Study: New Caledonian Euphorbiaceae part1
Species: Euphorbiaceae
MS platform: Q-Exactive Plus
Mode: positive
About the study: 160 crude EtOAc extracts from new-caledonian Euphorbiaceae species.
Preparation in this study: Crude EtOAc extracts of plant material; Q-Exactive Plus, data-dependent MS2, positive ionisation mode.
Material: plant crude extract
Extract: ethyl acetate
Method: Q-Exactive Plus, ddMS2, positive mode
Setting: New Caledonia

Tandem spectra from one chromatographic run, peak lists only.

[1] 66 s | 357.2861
mz <- c(357.2861, 341.2627, 340.2594, 339.2756, 322.2492, 245.2056, 244.2020, 228.1792, 228.1587, 227.1754, 226.1914, 210.1484, 209.1652, 131.1180, 115.0753, 114.0916, 113.1077, 96.0812, 79.0548, 69.0706)
intensity <- c(49, 2, 35, 13, 11, 2, 56, 4, 2, 100, 9, 2, 23, 32, 1, 100, 5, 15, 1, 3)

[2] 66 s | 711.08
mz <- c(418.0206, 401.0169, 400.0099, 364.9963, 352.9960, 340.9949, 335.9897, 334.9853, 333.9775, 323.9886, 322.9852, 321.9778, 319.9617, 307.9623, 282.9895, 281.9818, 280.9743, 279.9659, 266.9586, 264.9796, 221.0452, 209.0448)
intensity <- c(20, 9, 6, 5, 7, 6, 6, 52, 15, 9, 100, 39, 8, 10, 8, 8, 7, 5, 8, 7, 10, 6)

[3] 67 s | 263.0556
mz <- c(263.0545, 245.0440, 235.0596, 230.0205, 227.0334, 220.0361, 217.0492, 207.0648, 203.0335, 202.0258, 195.0285, 193.0491, 192.0416, 189.0544, 180.0050, 179.0698, 175.0387, 174.0307, 161.0594, 153.0542, 147.0438, 119.0491)
intensity <- c(11, 40, 17, 18, 11, 12, 27, 15, 7, 10, 100, 10, 8, 12, 8, 7, 34, 7, 8, 7, 21, 7)

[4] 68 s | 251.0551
mz <- c(251.0549, 234.0478, 233.0446, 220.0325, 219.0289, 218.0215, 206.0536, 205.0497, 192.0409, 191.0340, 190.0261, 178.0575, 177.0547, 175.0390, 173.0235, 164.0465, 163.0389, 162.0313, 149.0599, 147.0442, 145.0286, 119.0494)
intensity <- c(3, 5, 66, 2, 35, 3, 6, 100, 4, 25, 6, 2, 35, 18, 8, 2, 3, 4, 5, 13, 4, 6)

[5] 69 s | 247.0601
mz <- c(247.0602, 232.0366, 229.0496, 220.0691, 219.0652, 216.0384, 215.0339, 205.0495, 204.0417, 203.0334, 201.0544, 191.0702, 188.0431, 187.0390, 179.0339, 177.0545, 176.0468, 171.0449, 160.0473, 159.0441, 131.0492, 114.0920)
intensity <- c(61, 33, 11, 7, 97, 5, 72, 20, 45, 4, 7, 24, 8, 96, 7, 11, 20, 3, 5, 100, 24, 3)

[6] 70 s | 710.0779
mz <- c(418.0196, 401.0160, 400.0091, 363.9874, 352.9967, 339.9878, 334.9848, 333.9769, 322.9847, 321.9771, 315.9664, 307.9609, 306.9534, 303.9665, 287.9711, 281.9820, 280.9736, 279.9659, 266.9590, 263.9707, 233.0444, 221.0446)
intensity <- c(56, 10, 16, 8, 7, 10, 51, 42, 100, 96, 13, 12, 7, 10, 11, 16, 6, 10, 11, 6, 8, 17)

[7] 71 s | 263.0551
mz <- c(263.0549, 245.0446, 235.0600, 230.0210, 227.0339, 220.0369, 217.0496, 207.0654, 203.0335, 202.0261, 195.0289, 193.0495, 192.0418, 189.0548, 180.0052, 179.0703, 175.0390, 161.0598, 153.0545, 147.0441, 119.0494, 55.0186)
intensity <- c(11, 39, 16, 17, 11, 9, 27, 13, 7, 11, 100, 9, 8, 12, 7, 8, 33, 8, 6, 19, 6, 7)

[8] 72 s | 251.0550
mz <- c(251.0551, 234.0476, 233.0445, 220.0317, 219.0288, 218.0216, 206.0528, 205.0495, 201.0183, 192.0392, 191.0339, 190.0256, 177.0546, 175.0391, 173.0234, 163.0387, 162.0309, 161.0600, 149.0598, 147.0441, 145.0284, 119.0494)
intensity <- c(2, 5, 68, 3, 35, 4, 7, 100, 2, 3, 28, 7, 36, 18, 9, 3, 5, 3, 5, 14, 5, 7)

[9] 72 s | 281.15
mz <- c(281.1476, 263.0552, 245.0449, 235.0604, 230.0218, 227.0343, 221.0446, 219.0662, 217.0506, 207.0655, 205.0497, 197.0449, 195.0290, 193.0499, 192.0417, 179.0704, 179.0341, 175.0393, 153.1001, 153.0551, 147.0444, 97.0289)
intensity <- c(100, 10, 11, 14, 3, 3, 4, 3, 4, 15, 3, 30, 4, 10, 3, 4, 7, 17, 18, 4, 5, 3)

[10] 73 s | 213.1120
mz <- c(213.1117, 195.1015, 177.0909, 167.1066, 165.0909, 159.0804, 153.0547, 149.0960, 147.0803, 135.0805, 133.1011, 133.0651, 132.0889, 131.0855, 121.1013, 119.0856, 107.0858, 105.0702, 93.0703, 91.0546, 88.0761, 79.0547)
intensity <- c(14, 26, 46, 14, 59, 16, 6, 56, 60, 12, 8, 6, 5, 47, 38, 100, 93, 35, 28, 8, 5, 7)

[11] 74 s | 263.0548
mz <- c(263.0546, 245.0438, 235.0596, 230.0204, 227.0334, 220.0362, 217.0492, 207.0648, 203.0330, 202.0256, 195.0285, 193.0492, 192.0413, 189.0544, 180.0049, 179.0697, 175.0386, 174.0308, 161.0592, 147.0438, 119.0493, 79.0216)
intensity <- c(10, 36, 17, 18, 13, 12, 25, 16, 7, 11, 100, 11, 9, 14, 9, 9, 36, 6, 8, 20, 7, 8)

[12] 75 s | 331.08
mz <- c(313.0706, 285.0758, 281.0437, 267.0645, 257.0806, 239.0702, 234.0473, 222.0476, 196.0319, 195.0289, 192.0374, 191.0338, 182.0529, 181.0495, 177.0181, 173.0232, 163.0386, 151.0396, 135.0439, 123.0441, 107.0495, 85.0289)
intensity <- c(21, 22, 11, 14, 48, 27, 8, 5, 6, 84, 6, 22, 7, 6, 8, 17, 5, 7, 8, 5, 100, 7)

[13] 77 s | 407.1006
mz <- c(233.0444, 221.0435, 181.0494, 123.0457, 79.0217, 63.8925)
intensity <- c(8, 3, 6, 4, 100, 57)

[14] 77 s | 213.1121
mz <- c(213.1114, 195.1015, 177.0908, 167.1062, 165.0908, 159.0802, 153.9590, 149.0959, 147.0802, 135.0802, 133.1012, 131.0854, 121.1011, 119.0856, 107.0857, 105.0700, 93.0701, 91.0545, 88.0760, 83.0495, 81.0702, 79.0544)
intensity <- c(17, 28, 50, 13, 60, 15, 9, 58, 54, 22, 8, 44, 41, 100, 98, 35, 26, 14, 7, 7, 7, 7)

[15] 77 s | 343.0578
mz <- c(311.0546, 299.1273, 227.1751, 209.0784, 207.0273, 192.1006, 181.0491, 175.0757, 150.9507, 137.0597, 131.1171, 114.0915, 58.0658)
intensity <- c(61, 14, 25, 14, 11, 11, 17, 18, 12, 22, 14, 98, 100)

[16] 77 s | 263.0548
mz <- c(263.0545, 245.0440, 235.0596, 230.0208, 227.0332, 220.0363, 217.0493, 207.0649, 203.0337, 202.0259, 195.0285, 193.0495, 192.0415, 189.0544, 180.0047, 175.0388, 161.0596, 153.0544, 147.0439, 119.0493, 79.0216, 55.0185)
intensity <- c(12, 44, 22, 18, 12, 14, 33, 17, 10, 12, 100, 11, 10, 16, 9, 58, 8, 8, 26, 8, 16, 10)

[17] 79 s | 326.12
mz <- c(326.1207, 205.8736, 187.8552, 176.1146, 176.0447, 175.1113, 175.0366, 174.0287, 132.0546, 114.0911, 114.0844, 97.0652, 89.0601, 69.0340)
intensity <- c(100, 4, 3, 4, 8, 29, 18, 40, 8, 26, 3, 4, 6, 4)

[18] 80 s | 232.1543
mz <- c(218.0214, 215.1466, 214.1436, 205.0494, 190.0261, 177.0543, 162.0312, 132.1018, 115.0949, 115.0755, 114.0915, 101.0599, 97.0650, 96.0810, 83.0495, 79.0547, 79.0216, 73.0652, 69.0704, 55.0549)
intensity <- c(1, 2, 26, 9, 2, 2, 1, 18, 3, 4, 100, 5, 2, 5, 3, 1, 1, 1, 4, 5)

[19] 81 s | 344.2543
mz <- c(327.2267, 326.2439, 299.1284, 244.2018, 228.1792, 228.1592, 227.1752, 226.1910, 214.1440, 175.0753, 151.0754, 143.0491, 137.0598, 131.1178, 115.0950, 114.0915, 113.1074, 97.0650, 96.0809, 89.0602, 58.0658, 55.0548)
intensity <- c(10, 13, 2, 11, 2, 11, 32, 2, 3, 4, 2, 2, 5, 18, 2, 100, 2, 1, 5, 3, 14, 2)

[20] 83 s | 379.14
mz <- c(266.1834, 250.1196, 232.1096, 217.0855, 191.0706, 147.0804)
intensity <- c(100, 23, 6, 4, 1, 11)

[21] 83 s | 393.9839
mz <- c(334.0197, 333.9800, 318.9564, 316.9732, 315.9692, 300.9460, 284.9503, 273.9772, 272.9696, 267.0315, 266.1827, 258.9731, 257.9644, 255.9668, 243.9677, 236.0685, 225.9557, 215.9711, 197.9605, 114.1023, 72.0812, 61.0112)
intensity <- c(1, 35, 22, 6, 100, 12, 8, 9, 4, 4, 2, 1, 4, 5, 4, 2, 4, 7, 2, 2, 2, 24)

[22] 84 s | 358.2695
mz <- c(358.2692, 341.2420, 340.2583, 322.2476, 280.0894, 245.1855, 244.2014, 229.1622, 228.1590, 227.1749, 214.1430, 210.1126, 209.1644, 132.1017, 131.1178, 115.0947, 115.0757, 114.0913, 113.1076, 96.0810, 69.0700, 63.8903)
intensity <- c(18, 13, 10, 4, 3, 26, 2, 3, 54, 39, 2, 2, 11, 10, 6, 3, 3, 100, 3, 11, 2, 5)

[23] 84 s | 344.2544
mz <- c(327.2269, 326.2434, 299.1275, 244.2017, 228.1793, 228.1591, 227.1751, 226.1914, 214.1437, 175.0752, 159.0806, 151.0752, 143.0491, 137.0594, 133.0863, 131.1178, 115.0950, 114.0914, 96.0811, 89.0601, 69.0703, 58.0658)
intensity <- c(11, 13, 3, 11, 2, 15, 32, 2, 3, 7, 3, 3, 3, 9, 1, 16, 2, 100, 7, 5, 2, 23)

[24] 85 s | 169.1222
mz <- c(169.1220, 151.1116, 139.1116, 137.0597, 123.1168, 123.0804, 111.0805, 109.1012, 109.0649, 107.0856, 99.0807, 95.0858, 95.0493, 93.0701, 91.0545, 81.0703, 71.0496, 69.0704, 67.0548, 61.0113, 57.0705, 55.0549)
intensity <- c(15, 15, 14, 9, 75, 9, 9, 32, 84, 18, 12, 16, 13, 9, 53, 100, 53, 11, 19, 10, 9, 9)

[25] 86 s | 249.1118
mz <- c(249.1117, 231.1010, 205.0856, 203.1063, 187.0750, 185.0958, 175.1113, 159.0802, 157.1009, 149.0959, 147.0802, 145.0645, 133.0647, 131.0854, 129.0697, 117.0699, 109.0649, 107.0493, 105.0700, 91.0545, 81.0703, 79.0546)
intensity <- c(18, 11, 100, 29, 9, 15, 17, 16, 13, 10, 16, 8, 10, 17, 9, 7, 7, 8, 8, 9, 7, 11)

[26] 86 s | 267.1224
mz <- c(249.1118, 231.1015, 221.1169, 205.0854, 203.1062, 185.0959, 175.1114, 165.0908, 163.0751, 161.0960, 157.1010, 145.0646, 139.0753, 125.0596, 123.0440, 109.0649, 107.0492, 97.0650, 95.0494, 81.0702, 79.0547, 67.0547)
intensity <- c(33, 32, 29, 23, 41, 45, 51, 26, 18, 19, 35, 49, 25, 43, 32, 21, 35, 100, 52, 37, 53, 25)

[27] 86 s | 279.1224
mz <- c(279.1228, 261.1115, 233.1166, 215.1065, 197.0958, 187.1116, 169.1008, 147.0803, 145.0645, 133.0647, 129.0698, 123.0441, 121.0649, 113.0599, 109.0650, 105.0701, 95.0494, 93.0702, 85.0652, 81.0703, 79.0547, 71.0497)
intensity <- c(57, 70, 61, 100, 64, 91, 79, 66, 52, 53, 61, 66, 71, 58, 65, 66, 66, 68, 68, 61, 97, 56)

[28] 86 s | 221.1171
mz <- c(221.1168, 177.0907, 177.0545, 176.1150, 175.1115, 175.0779, 157.1010, 147.1166, 147.0802, 133.1012, 133.0646, 129.0699, 125.0597, 121.0646, 119.0856, 117.0699, 107.0493, 105.0701, 97.0651, 91.0546, 81.0702, 79.0546)
intensity <- c(36, 10, 5, 8, 100, 4, 7, 11, 7, 5, 6, 7, 25, 3, 15, 6, 11, 10, 9, 8, 5, 16)

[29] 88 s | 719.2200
mz <- c(482.0864, 465.0807, 464.0764, 447.0724, 403.0436, 358.0684, 357.0626, 356.0543, 340.0575, 339.0525, 327.0494, 326.0447, 322.0498, 321.0415, 313.0735, 309.0417, 287.0201, 286.0132, 269.0101, 268.0028, 250.9992, 249.9909)
intensity <- c(12, 39, 100, 12, 11, 24, 87, 12, 19, 79, 28, 64, 23, 16, 19, 32, 12, 17, 55, 55, 11, 12)

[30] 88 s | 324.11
mz <- c(324.1057, 289.1069, 243.1024, 201.0903, 194.1176, 193.1331, 176.1069, 168.0632, 166.1226, 155.0699, 152.1070, 137.0594, 135.0439, 131.1178, 123.0440, 114.0915, 110.0604, 109.0650, 98.0603, 97.0653, 95.0494, 91.0547)
intensity <- c(87, 11, 30, 10, 84, 10, 47, 9, 9, 19, 100, 5, 14, 16, 10, 65, 11, 12, 14, 6, 15, 11)

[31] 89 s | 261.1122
mz <- c(261.1097, 243.1020, 233.1172, 215.1062, 197.0963, 187.1116, 177.0907, 173.0963, 169.1011, 159.0806, 145.0645, 143.0857, 129.0698, 117.0700, 107.0497, 105.0702, 105.0341, 95.0496, 93.0702, 91.0547, 69.0342, 64.0456)
intensity <- c(100, 27, 26, 79, 51, 62, 22, 30, 49, 28, 32, 27, 23, 23, 25, 24, 24, 27, 25, 27, 26, 31)

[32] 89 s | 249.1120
mz <- c(249.1116, 231.1011, 205.0857, 203.1064, 187.0750, 185.0962, 175.1115, 159.0804, 157.1007, 149.0958, 147.0803, 145.0647, 143.0856, 133.0648, 131.0856, 129.0698, 107.0494, 105.0702, 95.0494, 91.0545, 81.0704, 79.0547)
intensity <- c(21, 10, 100, 28, 9, 15, 14, 18, 10, 9, 13, 9, 7, 9, 17, 9, 7, 8, 8, 7, 7, 9)

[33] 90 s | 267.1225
mz <- c(267.1203, 249.1119, 231.1021, 221.1170, 206.0798, 205.0851, 203.1063, 185.0958, 175.1116, 165.0903, 157.1010, 145.0646, 144.9469, 125.0597, 123.0443, 109.0649, 107.0491, 97.0650, 95.0494, 81.0703, 79.0546, 67.0548)
intensity <- c(35, 34, 33, 34, 22, 25, 41, 37, 47, 27, 32, 48, 51, 45, 30, 29, 36, 100, 59, 36, 54, 33)

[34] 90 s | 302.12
mz <- c(228.1779, 223.9434, 206.0810, 185.0062, 182.0810, 179.9540, 166.9951, 161.9428, 155.0701, 152.0707, 151.9588, 140.0704, 131.1176, 115.0947, 114.0914, 109.0650, 97.0284, 85.0288, 71.9299, 69.0340, 62.0191, 61.0113)
intensity <- c(7, 11, 6, 7, 17, 5, 9, 8, 10, 5, 5, 8, 9, 59, 100, 5, 7, 15, 6, 10, 60, 5)

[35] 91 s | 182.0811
mz <- c(182.0809, 164.0702, 163.1115, 154.0860, 137.0958, 136.0755, 135.0801, 127.0754, 126.0913, 126.0548, 125.0597, 123.0804, 123.0440, 121.1014, 109.0648, 108.0809, 97.0649, 95.0494, 93.0700, 81.0703, 79.0546, 67.0548)
intensity <- c(87, 100, 8, 28, 7, 87, 8, 7, 24, 30, 38, 9, 27, 9, 13, 43, 13, 25, 8, 24, 13, 10)

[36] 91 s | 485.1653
mz <- c(275.0532, 263.0548, 251.0547, 247.0604, 233.0429, 227.1749, 219.0637, 210.0484, 209.0440, 205.0497, 197.0443, 195.0289, 191.0337, 181.0492, 177.0175, 152.0705, 139.0752, 121.0645, 114.0912, 93.0701, 85.0286, 79.0546)
intensity <- c(4, 7, 10, 3, 4, 9, 4, 5, 100, 4, 3, 3, 7, 12, 4, 3, 9, 13, 15, 8, 8, 8)

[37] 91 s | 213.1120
mz <- c(213.1116, 195.1015, 177.0907, 167.1067, 165.0909, 159.0801, 153.0907, 151.0750, 149.0958, 147.0802, 135.0802, 133.1010, 131.0854, 123.0803, 121.1011, 119.0855, 109.0647, 107.0856, 105.0699, 93.0700, 79.0545, 64.0414)
intensity <- c(100, 20, 70, 10, 22, 9, 18, 8, 67, 24, 25, 7, 16, 8, 52, 20, 6, 100, 9, 11, 6, 7)

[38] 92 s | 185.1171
mz <- c(185.1166, 167.1063, 139.1116, 125.0960, 125.0597, 123.1169, 121.1012, 107.0857, 99.0806, 99.0443, 97.1014, 97.0651, 95.0858, 93.0702, 85.0288, 83.0860, 81.0703, 79.0548, 75.0445, 71.0496, 69.0705, 55.0549)
intensity <- c(10, 17, 40, 18, 25, 34, 100, 22, 11, 11, 23, 22, 18, 13, 14, 11, 38, 11, 9, 56, 11, 13)

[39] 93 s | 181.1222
mz <- c(181.1221, 164.0700, 163.1115, 163.0868, 145.1009, 139.1116, 137.0959, 135.1166, 135.0916, 135.0803, 125.0597, 123.0804, 121.1012, 121.0648, 109.1013, 107.0857, 97.0650, 95.0858, 93.0702, 83.0496, 79.0546, 69.0704)
intensity <- c(51, 8, 50, 10, 9, 13, 12, 21, 15, 20, 10, 12, 23, 18, 8, 11, 100, 25, 17, 21, 8, 13)

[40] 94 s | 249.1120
mz <- c(249.1116, 231.1010, 216.0780, 205.0855, 204.0779, 203.1057, 203.0704, 199.0753, 189.0907, 187.0752, 175.0752, 171.0802, 170.0721, 161.0959, 159.0803, 157.0645, 147.0802, 145.0647, 143.0857, 131.0854, 129.0698, 107.0493)
intensity <- c(100, 25, 12, 33, 36, 9, 8, 11, 28, 49, 8, 20, 9, 22, 78, 16, 63, 11, 12, 44, 21, 8)

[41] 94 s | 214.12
mz <- c(195.1014, 178.0942, 177.0908, 167.1065, 165.0909, 159.0802, 153.0908, 151.0751, 150.0993, 149.0959, 147.0802, 135.0803, 131.0855, 123.0805, 122.1045, 121.1012, 119.0856, 114.0914, 108.0890, 107.0857, 105.0701, 93.0702)
intensity <- c(16, 16, 65, 8, 23, 10, 18, 7, 12, 61, 26, 23, 18, 8, 8, 52, 20, 18, 16, 100, 9, 11)

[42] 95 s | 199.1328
mz <- c(181.1219, 163.1115, 145.1012, 143.0700, 140.0466, 139.0751, 137.0960, 135.1167, 125.0598, 121.1013, 121.0648, 115.0755, 113.0599, 109.1013, 107.0858, 97.0651, 95.0858, 93.0702, 79.0547, 74.0968, 69.0340, 61.0290)
intensity <- c(23, 100, 15, 22, 15, 19, 34, 44, 16, 18, 11, 88, 10, 41, 19, 85, 9, 32, 26, 8, 10, 15)

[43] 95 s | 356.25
mz <- c(275.0542, 247.0597, 244.2009, 233.0442, 227.1752, 226.1911, 219.0648, 209.0439, 208.1330, 207.1494, 205.0493, 191.0333, 190.1221, 181.0487, 177.0175, 131.1178, 115.0949, 114.0914, 113.0598, 96.0811, 85.0652, 85.0288)
intensity <- c(6, 6, 3, 5, 13, 3, 5, 4, 17, 3, 4, 4, 3, 4, 3, 10, 3, 100, 7, 7, 9, 6)

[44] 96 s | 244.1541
mz <- c(227.1751, 185.0056, 183.9692, 166.9949, 132.1018, 131.1177, 123.0803, 119.0854, 115.0949, 115.0755, 114.0914, 114.0631, 113.0598, 96.0810, 95.0857, 86.0684, 85.0652, 83.0495, 81.0705, 79.0216, 69.0703, 67.0546)
intensity <- c(2, 2, 2, 3, 17, 1, 1, 1, 4, 1, 100, 1, 42, 2, 2, 1, 70, 1, 2, 1, 1, 1)

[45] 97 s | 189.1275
mz <- c(189.1270, 174.1036, 171.1164, 161.1321, 161.0958, 161.0592, 159.1167, 156.0931, 147.1166, 147.0801, 145.1008, 144.9469, 143.0853, 133.1011, 133.0647, 131.0853, 129.0697, 119.0856, 107.0855, 105.0700, 79.0216, 69.0340)
intensity <- c(100, 19, 42, 16, 14, 5, 8, 21, 19, 23, 12, 6, 10, 11, 4, 7, 5, 23, 4, 11, 6, 6)

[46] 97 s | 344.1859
mz <- c(344.1850, 312.1595, 301.1432, 299.1273, 269.1165, 267.1016, 241.1224, 239.1063, 235.0758, 193.1099, 192.1006, 177.0906, 175.0751, 151.0750, 143.0490, 137.0595, 114.0915, 58.0657)
intensity <- c(41, 2, 5, 14, 3, 5, 2, 2, 2, 2, 1, 3, 31, 11, 13, 37, 2, 100)

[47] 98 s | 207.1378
mz <- c(207.1377, 189.1270, 165.1273, 161.1322, 161.0960, 149.0958, 147.1166, 147.0802, 137.0959, 133.1009, 123.1166, 123.0804, 121.1012, 119.0855, 107.0857, 105.0702, 95.0858, 93.0702, 85.0651, 69.0341, 67.0548, 64.0844)
intensity <- c(27, 24, 12, 22, 8, 37, 19, 22, 7, 8, 11, 80, 17, 34, 18, 14, 100, 8, 11, 7, 13, 7)

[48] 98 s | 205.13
mz <- c(205.1336, 190.1097, 187.1119, 164.1162, 163.1114, 159.1167, 147.0802, 145.1008, 145.0648, 135.0803, 122.0686, 121.1013, 121.0648, 119.0856, 117.0699, 105.0701, 97.0762, 93.0702, 91.0546, 84.0685, 83.0606, 56.0501)
intensity <- c(100, 1, 1, 1, 14, 1, 10, 4, 1, 1, 1, 1, 14, 4, 1, 1, 2, 1, 2, 2, 3, 1)

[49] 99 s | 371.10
mz <- c(275.0536, 263.0545, 251.0541, 247.0599, 245.0442, 235.0595, 233.0440, 228.1590, 227.1749, 219.0646, 215.0337, 209.0440, 207.0648, 205.0493, 197.0441, 195.0283, 191.0336, 181.0488, 159.0439, 128.0700, 114.0913, 85.0287)
intensity <- c(9, 22, 9, 22, 15, 9, 21, 100, 7, 18, 7, 12, 8, 10, 24, 19, 8, 12, 7, 8, 95, 18)

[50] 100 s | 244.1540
mz <- c(227.1752, 215.0709, 198.0633, 197.0595, 185.0054, 183.9690, 171.0803, 166.9950, 157.0107, 147.0440, 132.1017, 123.0804, 119.0492, 115.0947, 114.0914, 113.0598, 107.0857, 95.0857, 86.0683, 85.0651, 81.0703, 69.0340)
intensity <- c(3, 3, 2, 5, 6, 3, 2, 7, 3, 3, 15, 4, 5, 4, 100, 39, 2, 5, 2, 65, 5, 5)

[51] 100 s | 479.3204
mz <- c(479.3199, 461.3088, 263.0555, 247.0597, 233.0435, 223.0606, 205.0494, 197.0443, 195.0289, 191.0336, 153.0180, 137.0595, 107.0495)
intensity <- c(100, 1, 1, 1, 3, 1, 1, 1, 1, 2, 10, 1, 1)

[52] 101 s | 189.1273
mz <- c(189.1270, 174.1036, 171.1166, 161.1321, 161.0960, 161.0593, 159.1168, 156.0931, 147.1165, 147.0801, 145.1008, 144.9468, 143.0852, 133.1011, 133.0647, 131.0855, 129.0700, 119.0855, 105.0699, 79.0215, 69.0340, 65.0723)
intensity <- c(100, 14, 48, 14, 13, 5, 6, 22, 22, 19, 12, 11, 11, 12, 5, 10, 6, 23, 12, 9, 8, 6)

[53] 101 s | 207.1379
mz <- c(207.1374, 189.1270, 171.1161, 165.1267, 163.1114, 161.1322, 161.0958, 149.0957, 147.1164, 147.0802, 137.0955, 133.1009, 123.1167, 123.0803, 121.1011, 119.0854, 109.1014, 107.0856, 105.0701, 95.0857, 93.0703, 67.0548)
intensity <- c(48, 35, 12, 15, 17, 32, 20, 56, 26, 52, 12, 15, 12, 100, 25, 48, 12, 29, 23, 95, 13, 16)

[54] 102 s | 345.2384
mz <- c(327.2272, 245.1856, 241.0519, 229.1625, 228.1590, 227.1748, 223.0418, 214.1439, 195.1485, 168.9613, 150.9508, 137.0595, 132.1017, 115.0947, 115.0753, 114.0914, 101.0600, 96.0810, 69.0703, 64.9604, 61.0112, 55.0548)
intensity <- c(24, 14, 3, 2, 59, 8, 3, 2, 2, 18, 45, 17, 14, 3, 3, 100, 3, 8, 4, 2, 12, 3)

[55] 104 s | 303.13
mz <- c(285.0391, 261.1230, 258.1118, 257.0442, 247.0592, 244.0965, 243.1120, 229.0492, 216.1017, 165.0179, 163.0582, 162.0547, 154.0861, 153.0177, 142.0861, 141.0782, 140.0704, 137.0229, 124.0759, 122.0600, 110.0602, 62.0190)
intensity <- c(2, 4, 3, 3, 2, 1, 2, 2, 2, 2, 5, 100, 2, 2, 16, 7, 6, 2, 2, 3, 2, 3)

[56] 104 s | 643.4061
mz <- c(594.3510, 585.3651, 567.3497, 555.3216, 554.3220, 537.3118, 536.3112, 467.2526, 449.2437, 440.2512, 427.2218, 422.2430, 410.2149, 409.2115, 392.2042, 391.2009, 321.2519, 298.1436, 219.1849, 176.1426, 146.1167, 100.1123)
intensity <- c(5, 6, 4, 7, 41, 4, 30, 16, 6, 4, 27, 14, 11, 100, 6, 69, 6, 4, 4, 5, 5, 9)

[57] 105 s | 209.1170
mz <- c(209.1167, 194.0206, 191.1064, 177.0180, 163.1114, 163.0752, 153.0544, 149.0958, 145.1010, 135.1165, 131.0854, 125.0960, 121.1011, 121.0648, 119.0856, 107.0857, 107.0492, 105.0700, 93.0701, 79.0546, 71.0496, 69.0704)
intensity <- c(41, 18, 39, 23, 44, 13, 17, 100, 46, 12, 89, 14, 61, 37, 12, 49, 19, 20, 32, 21, 24, 20)

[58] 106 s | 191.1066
mz <- c(191.1066, 173.1323, 173.0960, 163.1117, 163.0752, 149.0960, 147.0803, 145.1011, 145.0648, 135.0803, 133.1012, 132.0887, 131.0855, 129.0697, 121.1013, 121.0649, 119.0857, 117.0701, 107.0858, 105.0702, 93.0703, 91.0545)
intensity <- c(50, 6, 16, 9, 13, 17, 8, 54, 5, 5, 5, 5, 100, 4, 6, 5, 9, 8, 10, 10, 5, 7)

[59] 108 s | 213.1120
mz <- c(213.1119, 195.1042, 178.0944, 177.0908, 165.0909, 159.0803, 153.0910, 149.0960, 147.0803, 135.0804, 133.1011, 131.0856, 123.0805, 121.1013, 119.0855, 117.0699, 109.0651, 107.0857, 105.0702, 93.0704, 91.0546, 79.0548)
intensity <- c(37, 9, 8, 100, 34, 10, 11, 50, 26, 36, 4, 18, 4, 32, 18, 21, 4, 56, 8, 6, 3, 3)

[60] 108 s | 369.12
mz <- c(207.1376, 195.1003, 194.0936, 189.1276, 180.0778, 171.1164, 168.0741, 167.0701, 165.0182, 163.0752, 161.1322, 155.0701, 150.9509, 140.0467, 137.0596, 123.0441, 114.0916, 107.0494, 95.0495, 95.0130, 85.0289, 69.0341)
intensity <- c(14, 11, 100, 6, 13, 6, 5, 95, 15, 18, 6, 26, 11, 18, 8, 21, 14, 8, 7, 7, 11, 69)
